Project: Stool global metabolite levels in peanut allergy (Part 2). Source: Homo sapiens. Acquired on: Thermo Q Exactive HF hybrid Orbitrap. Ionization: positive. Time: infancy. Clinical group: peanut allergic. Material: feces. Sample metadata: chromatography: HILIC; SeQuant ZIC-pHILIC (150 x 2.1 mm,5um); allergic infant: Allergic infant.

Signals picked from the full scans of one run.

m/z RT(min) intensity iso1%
298.8146 27.74 1.0e5 -
140.9179 27.76 2.1e5 -
176.8336 27.78 9.5e4 -
94.9133 27.80 1.5e5 -
94.9464 27.80 1.1e5 -
153.9581 27.82 1.5e5 -
252.0476 27.82 9.7e4 -
238.8760 27.84 2.0e5 -
86.0971 27.86 2.0e5 -
94.9473 27.86 1.0e5 -
300.6465 27.90 9.9e4 -
86.0971 28.05 2.6e5 -
153.9582 28.05 1.2e5 -
143.0400 28.11 1.2e5 -
216.8685 28.14 9.4e4 -
214.0914 28.16 8.7e4 -
200.8943 28.25 1.4e5 -
86.0971 28.38 3.0e5 -
184.9205 28.44 1.9e5 -
86.0971 28.75 3.8e5 -
86.0971 28.88 3.7e5 -
214.0910 28.92 1.3e5 -
234.0777 29.16 2.1e5 -
214.0911 29.27 1.2e5 -
86.0971 29.36 3.6e5 -
86.0971 29.52 3.5e5 -
214.0911 29.52 1.4e5 -
137.9842 29.63 3.1e5 -
86.0971 29.71 3.5e5 -
